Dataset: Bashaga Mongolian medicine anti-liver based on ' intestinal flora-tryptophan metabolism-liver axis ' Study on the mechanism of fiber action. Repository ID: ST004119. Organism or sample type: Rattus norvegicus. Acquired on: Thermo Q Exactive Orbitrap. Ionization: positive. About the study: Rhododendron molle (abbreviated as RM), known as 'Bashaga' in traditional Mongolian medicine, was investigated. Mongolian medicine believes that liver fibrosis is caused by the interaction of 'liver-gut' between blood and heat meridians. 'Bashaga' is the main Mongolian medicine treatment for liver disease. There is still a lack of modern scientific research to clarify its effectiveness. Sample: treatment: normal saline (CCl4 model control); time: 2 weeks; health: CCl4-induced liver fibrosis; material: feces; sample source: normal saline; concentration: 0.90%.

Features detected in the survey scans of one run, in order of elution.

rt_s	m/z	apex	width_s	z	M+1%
668	385.293	2.5e5	15	-	-
668	556.312	2.4e5	26	-	-
668	507.232	2.1e5	53	-	-
668	473.309	1.9e5	24	-	-
668	559.237	1.8e5	30	-	-
668	205.086	1.8e5	34	-	-
668	293.211	1.8e5	21	-	-
670	396.347	1.6e6	9	-	-
670	354.337	1.2e6	6	-	-
670	302.269	9.0e5	119	-	-
670	354.300	6.4e5	9	-	-
670	533.385	5.3e5	13	-	-
670	162.113	4.6e5	55	-	-
670	311.258	4.2e5	9	-	-
670	499.340	3.7e5	13	-	-
670	629.439	3.5e5	30	-	-
670	663.481	3.4e5	17	-	-
670	461.289	3.2e5	6	-	-
670	111.067	3.1e5	36	-	-
670	360.228	3.1e5	11	-	-
670	559.397	2.5e5	21	-	-
670	126.066	2.5e5	66	-	-
670	426.234	2.2e5	19	-	-
670	295.227	1.9e5	17	-	-
670	443.808	1.8e5	15	-	-
672	200.228	1.8e6	21	-	-
672	130.154	9.1e5	43	-	-
672	780.546	4.8e5	6	-	-
672	297.243	4.4e5	13	-	-
674	245.190	1.3e6	6	-	-
674	219.174	7.9e5	11	-	-
674	274.238	1.8e5	34	-	-
676	384.347	1.4e6	13	1	19
676	413.342	1.2e6	11	1	40
676	483.382	1.2e6	9	-	-
676	397.349	4.8e5	13	-	-
676	489.356	2.7e5	32	-	-
678	440.326	1.2e6	6	-	-
678	453.334	5.3e5	11	-	-
678	382.205	4.2e5	13	-	-
678	601.444	4.2e5	15	-	-
678	371.241	4.1e5	38	-	-
678	374.727	2.8e5	19	-	-
678	613.481	2.6e5	11	-	-
678	425.378	2.4e5	15	-	-
678	265.253	2.3e5	11	-	-
678	190.050	1.6e5	43	-	-
680	469.329	1.5e6	13	1	33
680	447.347	1.3e6	24	1	40
680	591.460	1.2e6	6	-	-
680	429.337	1.1e6	9	-	-
680	380.210	1.1e6	13	-	-
680	828.605	8.3e5	6	-	-
680	455.314	7.1e5	17	-	-
680	621.471	3.9e5	17	-	-
680	383.331	3.2e5	17	-	-
680	490.389	2.8e5	13	-	-
680	805.484	2.2e5	32	-	-
683	479.350	7.2e5	11	-	-
683	439.358	6.8e5	8	-	-
683	243.084	2.8e5	41	-	-
683	103.095	2.3e5	47	-	-
685	589.314	1.3e6	6	-	-
685	584.358	1.2e6	9	-	-
685	648.489	7.6e5	26	-	-
685	573.413	7.0e5	36	1	52
685	330.264	6.7e5	58	-	-
685	625.503	6.3e5	9	-	-
685	644.458	6.3e5	41	-	-
685	462.463	5.3e5	11	-	-
685	659.484	4.6e5	24	-	-
685	214.217	3.7e5	62	-	-
685	200.256	3.6e5	17	-	-
685	547.397	3.5e5	32	-	-
685	433.330	3.5e5	8	-	-
685	671.449	3.3e5	21	-	-
685	291.232	2.9e5	17	-	-
685	527.371	2.6e5	21	-	-
685	603.364	2.3e5	21	-	-
685	461.363	2.2e5	9	-	-
685	623.428	2.2e5	21	-	-
685	659.354	2.1e5	26	-	-
685	565.274	2.0e5	15	-	-
685	369.262	2.0e5	34	-	-
685	519.366	1.8e5	11	-	-
685	646.577	1.6e5	17	-	-
685	528.318	1.4e5	21	-	-
687	615.460	2.0e6	15	1	39
687	627.460	1.5e6	17	1	49
687	483.345	1.4e6	9	1	46
687	645.412	1.3e6	13	1	37
687	675.481	1.3e6	21	1	49
687	455.350	7.2e5	9	-	-
687	457.331	7.0e5	13	-	-
687	274.274	6.5e5	115	-	-
687	625.444	5.9e5	15	1	31
687	593.478	5.4e5	9	-	-
687	629.475	4.5e5	15	-	-
687	415.357	4.2e5	17	-	-
687	631.359	4.0e5	47	-	-
687	467.350	3.1e5	13	-	-
687	670.525	3.0e5	11	-	-
687	557.446	2.9e5	19	-	-
687	657.433	2.6e5	26	-	-
687	573.317	2.6e5	38	-	-
687	689.495	2.5e5	19	-	-
687	655.454	2.3e5	47	-	-
687	202.238	1.8e5	34	-	-
687	125.071	1.7e5	19	-	-
689	284.295	1.5e6	9	-	-
689	587.410	6.1e5	13	-	-
689	122.072	3.0e5	11	-	-
689	341.230	2.0e5	36	-	-
691	423.362	6.3e5	13	-	-
691	354.191	5.3e5	79	-	-
691	383.367	2.9e5	15	-	-
691	257.115	2.2e5	51	-	-
693	617.476	2.0e6	9	1	38
693	279.232	1.3e6	36	1	30
693	334.311	6.8e5	11	-	-
693	441.373	6.8e5	17	-	-
693	281.248	5.7e5	6	-	-
693	261.222	5.3e5	9	-	-
693	412.254	3.9e5	119	-	-
693	498.270	3.5e5	56	-	-
693	297.243	3.0e5	17	-	-
693	200.162	2.0e5	21	-	-
693	241.105	1.9e5	23	-	-
695	165.091	9.3e5	13	-	-
695	393.352	8.1e5	9	-	-
695	542.318	6.2e5	36	-	-
695	577.483	6.2e5	9	-	-
695	412.233	5.8e5	64	-	-
695	439.320	5.8e5	21	-	-
695	217.196	5.8e5	9	-	-
695	112.051	5.7e5	6	-	-
695	689.523	5.4e5	17	-	-
695	324.202	5.3e5	68	-	-
695	855.371	5.0e5	9	-	-
695	484.276	5.0e5	39	-	-
695	610.185	4.8e5	32	-	-
695	747.442	4.8e5	17	1	37
695	689.400	4.6e5	68	-	-
695	855.122	4.2e5	23	-	-
695	317.958	4.1e5	60	-	-
695	471.300	4.0e5	36	-	-
695	658.401	3.7e5	32	-	-
695	856.358	3.6e5	15	-	-
695	782.570	3.3e5	13	-	-
695	288.217	3.2e5	32	-	-
695	470.276	3.2e5	24	-	-
695	775.438	3.0e5	21	-	-
695	670.364	3.0e5	36	-	-
695	440.286	2.8e5	26	-	-
695	360.857	2.8e5	45	-	-
695	638.500	2.6e5	21	-	-
695	263.237	2.6e5	11	-	-
695	833.480	2.3e5	17	-	-
695	600.431	2.3e5	13	-	-
695	447.256	2.3e5	30	-	-
695	498.328	2.3e5	26	-	-
695	514.323	2.3e5	15	-	-
695	303.273	2.2e5	19	-	-
695	426.234	2.2e5	17	-	-
695	646.502	2.1e5	19	-	-
695	781.528	2.1e5	17	-	-
695	228.233	2.1e5	23	-	-
695	721.509	2.1e5	19	-	-
695	216.232	2.0e5	45	-	-
695	200.259	1.9e5	49	-	-
695	137.025	1.9e5	34	-	-
695	542.389	1.8e5	11	-	-
695	445.241	1.7e5	21	-	-
698	171.149	1.7e6	128	-	-
698	343.264	9.2e5	9	-	-
698	600.359	5.8e5	83	-	-
698	199.181	4.9e5	47	-	-
698	440.228	4.5e5	45	-	-
698	235.133	4.0e5	32	-	-
698	644.421	3.8e5	70	-	-
698	476.411	3.5e5	17	-	-
698	605.314	3.3e5	26	-	-
698	587.384	3.2e5	36	-	-
698	301.126	3.1e5	30	-	-
698	716.442	2.9e5	15	-	-
698	864.624	2.6e5	11	-	-
698	556.406	2.5e5	32	-	-
698	295.227	1.8e5	24	-	-
698	751.372	1.7e5	19	-	-
698	761.581	1.7e5	15	-	-
698	161.133	1.7e5	17	-	-
700	443.352	1.5e6	9	1	32
700	110.522	1.4e6	11	-	-
700	148.994	7.6e5	92	-	-
700	603.461	2.7e5	13	-	-
700	853.883	2.6e5	32	-	-
700	173.086	2.2e5	19	-	-
700	158.097	2.0e5	28	-	-
700	206.004	1.9e5	38	-	-
700	205.195	1.8e5	17	-	-
